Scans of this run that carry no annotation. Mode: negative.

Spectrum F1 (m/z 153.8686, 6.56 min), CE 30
112.040 / 1
153.869 / 100

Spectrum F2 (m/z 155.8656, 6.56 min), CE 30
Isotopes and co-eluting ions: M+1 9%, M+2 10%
98.561 / 1
155.866 / 100

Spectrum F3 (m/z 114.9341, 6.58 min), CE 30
71.014 / 1
97.931 / 2
99.926 / 4
114.934 / 100

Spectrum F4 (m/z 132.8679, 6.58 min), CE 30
100.934 / 27
115.921 / 100
132.868 / 22

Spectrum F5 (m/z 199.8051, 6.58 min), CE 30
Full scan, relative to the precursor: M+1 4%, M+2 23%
99.926 / 5
162.839 / 52
164.836 / 47
199.805 / 100

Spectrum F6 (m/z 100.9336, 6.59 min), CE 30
99.926 / 1
100.934 / 100

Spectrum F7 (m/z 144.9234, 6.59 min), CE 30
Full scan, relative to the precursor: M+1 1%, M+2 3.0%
100.934 / 100

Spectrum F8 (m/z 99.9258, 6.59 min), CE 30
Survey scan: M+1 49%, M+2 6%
62.928 / 1
83.931 / 2
99.926 / 100

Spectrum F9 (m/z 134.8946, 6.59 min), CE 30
117.918 / 1
134.895 / 100

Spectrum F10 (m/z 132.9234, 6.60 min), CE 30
100.934 / 24
115.921 / 100
132.923 / 36

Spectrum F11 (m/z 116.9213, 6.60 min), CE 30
99.926 / 100

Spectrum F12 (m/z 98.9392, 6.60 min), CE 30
97.931 / 1
98.908 / 1
98.939 / 100
99.009 / 1

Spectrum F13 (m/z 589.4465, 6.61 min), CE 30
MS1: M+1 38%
241.217 / 26
255.233 / 100
333.210 / 39
347.226 / 7

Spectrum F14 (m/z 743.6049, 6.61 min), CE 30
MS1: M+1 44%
116.928 / 36
152.996 / 38
226.955 / 13
255.233 / 15
279.233 / 27
280.236 / 11
281.249 / 49
282.253 / 21
283.264 / 100
284.268 / 61
397.368 / 12
458.269 / 9
696.648 / 15
697.657 / 50

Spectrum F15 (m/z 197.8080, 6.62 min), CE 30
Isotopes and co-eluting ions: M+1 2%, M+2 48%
160.842 / 27
162.839 / 72
197.808 / 100

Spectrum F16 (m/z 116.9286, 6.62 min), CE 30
99.926 / 2
116.929 / 100

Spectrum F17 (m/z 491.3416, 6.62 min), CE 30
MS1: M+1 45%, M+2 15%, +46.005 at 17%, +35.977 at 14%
433.263 / 100
434.265 / 5

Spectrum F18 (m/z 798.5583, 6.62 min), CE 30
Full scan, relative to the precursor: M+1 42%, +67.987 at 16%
116.929 / 100

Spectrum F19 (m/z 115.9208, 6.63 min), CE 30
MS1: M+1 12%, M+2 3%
99.926 / 4
115.921 / 100

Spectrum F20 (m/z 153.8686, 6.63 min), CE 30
99.996 / 1
153.869 / 100

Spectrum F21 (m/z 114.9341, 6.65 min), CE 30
71.014 / 1
97.931 / 2
99.926 / 4
114.934 / 100

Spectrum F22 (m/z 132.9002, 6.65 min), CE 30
100.934 / 25
115.921 / 100
132.900 / 21

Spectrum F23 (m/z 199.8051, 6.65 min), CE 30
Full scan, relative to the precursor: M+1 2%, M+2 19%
99.926 / 6
162.839 / 52
164.836 / 48
199.805 / 100

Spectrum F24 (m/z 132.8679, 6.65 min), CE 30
100.934 / 26
115.921 / 100
132.868 / 19

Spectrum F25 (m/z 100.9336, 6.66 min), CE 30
99.926 / 1
100.934 / 100

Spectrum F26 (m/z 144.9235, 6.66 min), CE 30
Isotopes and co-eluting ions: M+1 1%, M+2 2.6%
100.934 / 100

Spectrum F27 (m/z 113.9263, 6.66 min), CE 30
44.998 / 4
46.002 / 2
68.996 / 1
97.931 / 5
113.926 / 100

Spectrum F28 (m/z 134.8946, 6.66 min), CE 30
134.866 / 5
134.895 / 100
134.916 / 1
134.922 / 1

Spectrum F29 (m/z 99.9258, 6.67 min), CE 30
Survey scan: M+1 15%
83.931 / 2
99.926 / 100

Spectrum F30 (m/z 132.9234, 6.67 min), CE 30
100.934 / 24
115.921 / 100
132.923 / 36

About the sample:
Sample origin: Lacticaseibacillus casei
MS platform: Thermo Orbitrap Exploris 120
Sample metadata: material: bacterial cells; genotype: wild type; medium: MRS; time: 2 hours; method: negative ion mode, reversed phase; treatment: hydrogen peroxide oxidative stress; dose: 1.5 mM
Study: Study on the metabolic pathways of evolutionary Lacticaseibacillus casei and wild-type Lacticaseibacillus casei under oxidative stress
